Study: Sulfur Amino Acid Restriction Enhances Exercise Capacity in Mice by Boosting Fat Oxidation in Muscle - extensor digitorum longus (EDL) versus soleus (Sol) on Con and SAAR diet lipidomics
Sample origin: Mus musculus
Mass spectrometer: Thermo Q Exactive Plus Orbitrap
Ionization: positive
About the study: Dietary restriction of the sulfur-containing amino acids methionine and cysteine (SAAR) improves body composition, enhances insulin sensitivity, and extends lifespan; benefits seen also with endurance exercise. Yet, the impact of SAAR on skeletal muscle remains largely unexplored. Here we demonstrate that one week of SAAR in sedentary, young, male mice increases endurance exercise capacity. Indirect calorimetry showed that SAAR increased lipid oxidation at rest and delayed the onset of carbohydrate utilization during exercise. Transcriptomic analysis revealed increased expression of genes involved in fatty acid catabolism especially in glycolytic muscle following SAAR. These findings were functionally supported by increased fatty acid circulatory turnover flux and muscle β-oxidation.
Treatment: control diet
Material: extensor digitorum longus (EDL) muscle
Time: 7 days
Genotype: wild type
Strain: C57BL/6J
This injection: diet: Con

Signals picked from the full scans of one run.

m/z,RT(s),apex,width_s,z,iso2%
718.634,965,6.6e5,10,1,-
664.587,965,4.5e5,11,-,-
619.529,965,4.4e5,11,1,-
501.430,965,3.8e5,8,-,-
761.678,965,2.1e5,45,-,-
650.536,965,2.1e5,10,-,-
774.600,967,1.1e6,10,1,15
736.765,967,8.0e5,13,1,-
722.749,967,3.8e5,11,1,-
748.766,967,2.0e5,10,-,-
645.655,967,1.9e5,8,-,-
830.605,968,8.0e5,10,1,-
756.590,968,6.2e5,18,1,-
601.519,968,5.2e5,13,1,-
523.436,968,4.0e5,8,1,-
750.781,968,3.7e5,11,1,-
796.583,968,2.2e5,8,-,-
385.329,968,2.1e5,105,-,-
836.657,970,1.5e6,10,1,11
939.848,970,1.3e6,13,1,23
947.911,970,1.1e6,11,1,18
429.372,970,9.3e5,25,1,-
827.699,970,8.8e5,13,1,-
664.696,970,7.1e5,11,1,-
552.571,970,5.0e5,13,1,-
628.493,970,3.0e5,8,-,-
630.512,970,2.8e5,83,-,-
796.665,971,8.3e5,10,1,-
624.555,971,3.7e5,14,-,-
647.670,971,2.6e5,7,-,-
734.775,971,1.8e5,8,-,-
710.571,972,2.9e5,8,1,-
691.527,972,2.8e5,10,-,-
711.380,972,2.3e5,13,-,-
806.603,974,1.3e6,21,1,-
520.472,974,8.4e5,10,1,-
698.255,974,4.5e5,8,1,-
665.596,974,4.4e5,10,-,-
828.587,974,2.9e5,13,-,-
672.556,974,2.5e5,11,-,-
764.524,974,2.3e5,50,-,-
594.581,975,1.8e6,11,1,10
768.733,975,1.5e6,13,1,-
576.571,975,8.0e5,11,1,-
714.686,975,7.3e5,13,1,-
656.619,975,6.1e5,10,1,-
786.682,975,5.7e5,10,1,-
607.470,975,4.8e5,8,1,-
727.682,975,3.6e5,7,-,-
906.848,975,3.6e5,10,1,-
728.702,975,3.2e5,45,1,-
628.587,975,2.8e5,8,-,-
597.428,975,2.6e5,8,-,-
630.547,975,2.3e5,8,-,-
984.906,975,2.2e5,11,1,-
828.551,975,2.2e5,67,-,-
691.610,975,1.9e5,11,-,-
642.603,977,8.5e5,10,1,-
742.588,977,5.6e5,8,1,43
868.679,977,3.9e5,13,1,-
700.607,977,3.3e5,24,-,-
728.573,977,3.1e5,8,1,-
739.703,977,3.1e5,53,-,-
800.616,977,3.1e5,11,1,-
691.485,977,2.6e5,8,-,-
600.519,977,2.3e5,15,-,-
808.663,977,2.1e5,11,-,-
642.567,977,2.0e5,7,-,-
507.513,978,5.8e5,14,1,-
386.341,978,4.9e5,11,1,-
566.551,978,4.4e5,10,1,-
756.634,978,3.9e5,13,1,-
788.640,978,3.5e5,8,1,-
776.653,978,3.4e5,11,1,-
813.700,978,2.4e5,7,-,-
483.271,978,2.3e5,94,-,-
593.467,979,1.2e6,8,1,-
490.389,979,7.6e5,146,-,-
524.540,979,3.2e5,21,1,-
738.624,979,3.0e5,14,1,-
680.572,979,3.0e5,6,-,-
508.415,979,2.4e5,8,-,-
808.621,979,2.4e5,8,-,-
447.346,979,1.8e5,162,-,-
798.681,981,1.7e6,8,1,12
486.394,981,1.3e6,10,1,-
820.663,981,7.8e5,8,1,-
803.700,981,3.8e5,10,1,-
965.864,981,3.7e5,17,1,-
848.615,981,2.6e5,8,1,-
830.663,981,2.5e5,10,-,-
633.485,982,3.0e5,8,-,-
780.670,982,2.7e5,10,-,-
491.409,982,2.3e5,13,-,-
547.472,982,1.9e5,11,-,-
640.587,984,1.7e6,11,1,-
702.648,984,5.6e5,60,-,-
682.635,984,4.0e5,10,1,28
802.668,984,4.0e5,11,1,-
897.267,984,2.6e5,8,1,-
912.283,984,2.4e5,6,-,-
873.266,984,2.3e5,7,-,-
911.283,984,2.3e5,7,-,-
777.467,985,9.8e5,10,1,-
620.597,985,6.0e5,17,1,-
735.437,985,5.2e5,13,1,-
732.590,985,3.4e5,10,1,-
888.302,985,2.6e5,8,1,59
874.267,985,2.5e5,6,-,-
874.632,985,2.5e5,7,-,-
932.865,985,2.0e5,7,-,-
744.680,985,1.9e5,46,-,-
626.535,986,7.3e5,10,1,-
538.556,986,3.5e5,25,1,-
564.499,988,5.9e5,11,1,-
521.529,988,4.7e5,22,1,-
592.566,988,3.0e5,10,1,-
436.342,988,2.6e5,107,-,-
760.675,989,8.6e5,53,-,-
841.715,989,7.5e5,11,1,-
385.273,989,5.8e5,11,1,-
627.452,989,4.9e5,8,1,-
790.703,989,4.2e5,63,1,-
648.630,989,3.4e5,10,1,-
634.577,989,2.0e5,13,-,-
782.650,989,1.9e5,13,-,-
572.449,989,1.9e5,27,-,-
628.602,991,7.7e5,8,1,-
537.535,991,7.1e5,153,1,-
666.640,991,4.3e5,13,1,-
264.268,991,2.8e5,8,-,-
927.797,991,2.7e5,10,1,-
587.457,991,2.3e5,6,-,-
866.647,991,2.1e5,8,-,-
647.501,991,2.0e5,10,-,-
764.639,992,6.3e5,14,1,-
792.628,992,5.0e5,10,1,-
818.664,992,2.9e5,8,1,-
758.605,993,7.3e5,11,1,-
621.545,993,2.9e5,13,-,-
668.596,993,2.4e5,6,-,-
277.179,993,1.9e5,224,-,-
807.475,995,1.8e6,11,1,-
730.352,995,1.3e6,13,1,-
691.527,995,9.9e5,8,1,-
720.650,995,7.9e5,13,1,-
666.687,995,7.1e5,17,1,-
666.602,995,6.9e5,15,-,-
768.650,995,6.8e5,10,1,-
714.603,995,4.0e5,8,1,-
692.704,995,2.8e5,11,1,-
669.546,995,2.2e5,7,-,-
708.650,995,2.0e5,11,-,-
808.582,995,1.9e5,24,-,-
680.703,996,1.4e6,10,1,-
643.527,996,1.2e6,13,1,-
603.535,996,1.1e6,13,1,-
694.718,996,7.6e5,11,1,-
600.556,996,7.6e5,11,1,-
608.598,996,5.0e5,10,-,-
668.561,996,3.3e5,10,1,-
788.751,996,3.1e5,52,-,-
848.697,996,3.1e5,17,1,-
565.519,996,2.1e5,15,-,-
667.527,998,1.7e6,8,1,7
652.551,998,1.5e6,13,1,10
341.305,998,1.0e6,10,1,-
947.911,999,1.3e6,13,1,19
744.650,999,1.1e6,10,1,-
645.545,999,6.5e5,8,1,-
690.603,999,6.4e5,8,1,-
794.685,1000,1.4e6,10,1,15
644.561,1000,9.3e5,10,1,-
712.587,1000,7.7e5,8,1,-
595.650,1000,4.0e5,8,-,-
387.289,1000,2.8e5,8,-,-
567.477,1000,2.6e5,8,-,-
866.661,1000,2.0e5,8,-,-
581.634,1000,1.9e5,7,-,-
781.693,1000,1.9e5,185,-,-
790.655,1002,7.9e5,11,1,-
719.516,1002,6.3e5,13,1,-
772.274,1002,2.3e5,6,-,-
462.430,1002,2.2e5,8,-,-
632.634,1002,2.1e5,7,-,-
846.863,1002,1.9e5,13,-,-
830.707,1003,1.8e6,8,1,18
806.621,1003,7.5e5,13,1,-
626.572,1003,7.0e5,11,1,-
809.585,1003,6.8e5,10,1,-
896.689,1003,6.3e5,10,1,-
910.705,1003,4.5e5,8,1,-
820.636,1003,4.3e5,13,1,-
984.906,1003,4.0e5,11,1,-
882.673,1003,2.9e5,8,1,-
911.802,1003,2.9e5,8,1,-
853.692,1003,2.6e5,10,-,-
926.699,1003,2.6e5,7,1,-
776.784,1003,2.0e5,13,-,-
836.631,1005,2.1e5,10,-,-
838.712,1005,1.9e5,6,-,-
829.715,1006,1.6e6,11,-,-
634.613,1006,5.3e5,15,1,-
962.322,1006,4.8e5,8,1,59
971.286,1006,3.4e5,8,1,89
693.543,1006,2.0e5,7,-,-
616.602,1006,2.0e5,13,-,-
784.314,1007,5.1e5,11,1,67
689.201,1007,4.0e5,10,1,-
802.632,1007,3.4e5,10,1,-
730.267,1007,3.3e5,11,1,53
642.509,1007,3.1e5,11,-,-
894.739,1007,2.5e5,20,1,-
947.286,1007,2.4e5,7,1,59
678.567,1009,1.8e6,10,1,11
842.707,1009,8.9e5,10,1,-
479.280,1009,7.5e5,15,1,-
468.111,1009,6.9e5,10,1,69
864.690,1009,3.4e5,10,1,-
707.190,1009,2.1e5,7,-,-
610.613,1009,2.1e5,27,-,-
828.649,1010,4.3e5,17,1,-
656.525,1010,1.9e5,15,-,-
706.743,1012,5.4e5,10,1,-
529.462,1012,4.5e5,10,-,-
740.639,1012,3.7e5,11,1,-
824.697,1012,3.6e5,13,1,-
734.811,1012,3.5e5,45,1,-
776.822,1012,2.0e5,7,-,-
814.713,1013,1.4e6,8,1,23
714.686,1013,6.4e5,15,1,-
784.764,1013,5.4e5,13,1,-
697.660,1013,4.2e5,13,1,-
798.781,1013,3.1e5,10,1,-
669.543,1013,3.0e5,10,-,-
739.413,1013,2.9e5,13,-,-
788.750,1013,2.8e5,29,-,-
814.776,1013,2.7e5,36,1,-
555.535,1013,2.7e5,7,-,-
874.713,1013,2.6e5,17,1,-
837.699,1013,2.6e5,8,-,-
570.546,1013,2.6e5,14,-,-
540.535,1013,2.6e5,27,-,-
575.501,1013,2.2e5,8,-,-
912.708,1013,1.9e5,10,-,-
365.105,1013,1.9e5,119,-,-
870.694,1014,1.3e6,22,1,17
255.210,1014,5.4e5,14,1,-
920.755,1014,5.3e5,20,1,-
537.524,1014,2.1e5,8,-,-
341.305,1016,8.9e5,14,1,-
644.596,1016,5.3e5,8,1,-
709.717,1016,4.3e5,8,1,-
597.546,1016,3.1e5,10,-,-
619.527,1017,8.3e5,13,1,-
696.650,1017,6.5e5,13,-,-
721.718,1017,6.3e5,11,1,-
642.603,1017,4.3e5,10,1,-
670.611,1019,9.9e5,10,1,-
850.713,1019,9.7e5,13,1,-
628.551,1019,9.6e5,13,1,-
735.734,1019,8.0e5,10,1,-
766.655,1019,7.1e5,13,1,-
826.713,1019,6.0e5,10,1,-
746.609,1019,5.8e5,10,1,-
749.751,1019,3.5e5,11,1,-
264.268,1019,3.1e5,11,-,-
594.582,1019,2.6e5,10,-,-
848.696,1019,2.0e5,15,-,-
475.414,1019,2.0e5,8,-,-
548.504,1020,1.7e6,10,1,-
858.694,1020,7.3e5,11,1,16
535.545,1020,6.4e5,15,1,-
747.734,1020,6.0e5,11,1,-
552.571,1020,4.8e5,17,1,-
690.566,1020,4.6e5,14,1,-
596.561,1020,4.1e5,11,1,-
266.284,1020,2.5e5,8,-,-
674.625,1020,2.3e5,8,1,-
572.447,1020,1.9e5,15,-,-
704.582,1021,1.4e6,10,1,-
581.551,1021,7.7e5,10,1,-
900.729,1021,6.0e5,14,1,-
563.540,1021,2.7e5,8,-,-
693.686,1021,2.0e5,17,-,-
623.561,1023,1.8e5,10,-,-
763.469,1024,6.0e5,11,1,-
843.731,1024,5.2e5,11,1,-
645.543,1024,4.8e5,11,1,-
722.665,1024,4.2e5,11,1,-
946.771,1024,4.0e5,22,1,-
339.289,1024,2.5e5,14,-,-
792.671,1026,7.7e5,13,1,-
605.551,1026,7.6e5,11,1,-
856.724,1026,5.1e5,8,1,-
614.494,1026,3.8e5,10,1,-
736.645,1026,3.7e5,21,1,-
710.629,1026,2.6e5,10,-,-
690.603,1027,7.0e5,10,1,-
624.629,1027,4.4e5,13,1,-
958.807,1027,3.6e5,17,1,-
724.645,1027,3.4e5,10,1,-
501.430,1028,1.1e6,8,1,-
670.577,1028,9.1e5,8,1,-
549.560,1028,4.3e5,22,1,-
566.587,1028,4.1e5,24,1,-
668.654,1028,2.2e5,15,1,-
385.273,1028,2.0e5,7,-,-
655.484,1030,5.1e5,8,1,-
592.509,1030,2.9e5,18,1,-
666.603,1031,1.1e6,14,-,-
926.744,1031,5.8e5,14,1,-
846.695,1031,4.5e5,13,1,-
586.462,1033,6.2e5,10,1,-
658.611,1033,4.0e5,8,-,-
728.584,1033,2.0e5,8,-,-
618.618,1034,1.6e6,10,1,8
835.506,1034,1.5e6,14,1,-
758.383,1034,1.1e6,10,1,-
795.628,1034,8.1e5,10,1,18
600.478,1034,7.2e5,25,1,-
756.425,1034,4.3e5,13,-,-
723.733,1034,3.5e5,10,-,-
547.346,1034,3.1e5,10,-,-
628.587,1034,2.9e5,13,-,-
995.911,1034,2.6e5,13,1,-
778.800,1034,2.5e5,8,-,-
747.470,1034,2.4e5,7,-,-
666.567,1035,3.6e5,13,1,-
922.771,1037,4.3e5,22,1,-
662.644,1037,2.2e5,10,-,-
672.593,1037,2.1e5,14,-,-
718.598,1037,2.1e5,8,-,-
840.729,1037,1.9e5,8,-,-
536.576,1038,1.2e6,10,1,-
762.660,1038,4.5e5,17,1,-
984.824,1038,3.3e5,20,1,-
894.692,1038,3.1e5,13,1,-
907.699,1038,2.5e5,14,1,-
818.832,1038,2.0e5,10,-,-
708.612,1038,2.0e5,14,-,-
924.720,1040,1.1e6,8,1,-
837.615,1040,8.9e5,8,1,18
938.736,1040,6.0e5,8,1,22
750.660,1040,4.9e5,13,1,-
898.726,1040,4.5e5,20,1,-
954.730,1040,3.3e5,8,1,-
623.681,1040,3.1e5,8,-,-
854.641,1040,2.9e5,8,-,-
571.355,1040,2.5e5,7,-,-
366.373,1040,1.9e5,160,-,-
910.704,1041,3.7e5,8,1,-
852.729,1042,9.2e5,14,1,19
851.615,1042,2.3e5,10,-,-
808.583,1042,2.1e5,18,-,-
692.582,1044,1.5e6,13,1,9
830.663,1044,9.1e5,10,1,-
948.786,1044,5.3e5,21,1,-
886.749,1044,3.4e5,21,1,-
668.583,1044,3.0e5,11,-,-
890.745,1044,2.0e5,14,1,-
574.462,1045,6.0e5,28,1,-
791.733,1045,4.2e5,139,-,-
490.462,1045,4.2e5,8,-,-
776.676,1045,4.1e5,11,1,-
598.540,1045,2.7e5,10,-,-
565.603,1045,2.5e5,8,-,-
656.542,1045,1.9e5,25,-,-
734.630,1045,1.8e5,6,-,-
638.644,1047,2.6e5,11,-,-
568.566,1047,1.9e5,31,-,-
907.779,1048,2.8e5,18,-,-
836.734,1048,2.4e5,25,-,-
956.791,1048,2.2e5,14,1,-
904.905,1048,2.0e5,85,-,-
748.790,1049,4.7e5,10,1,-
767.443,1049,3.1e5,13,-,-
860.677,1049,2.5e5,18,1,57
670.541,1049,2.4e5,14,-,-
268.299,1049,2.4e5,7,-,-
948.822,1049,2.2e5,11,1,-
933.715,1049,1.9e5,13,-,-
313.273,1051,7.7e5,10,1,-
737.749,1051,6.3e5,10,-,-
672.627,1051,5.1e5,10,1,-
795.628,1051,4.1e5,10,-,-
723.733,1051,3.7e5,8,-,-
501.430,1051,2.8e5,8,-,-
883.699,1051,2.2e5,13,1,-
556.530,1051,1.8e5,8,-,-
590.493,1052,9.3e5,28,1,-
960.822,1052,7.6e5,15,1,-
749.749,1052,5.0e5,8,1,-
583.566,1052,3.4e5,8,-,-
751.765,1052,2.7e5,10,-,-
623.368,1054,1.3e6,10,1,-
694.598,1054,6.2e5,11,1,-
738.504,1054,4.1e5,8,1,-
912.765,1054,3.1e5,21,1,-
701.413,1054,2.7e5,7,-,-
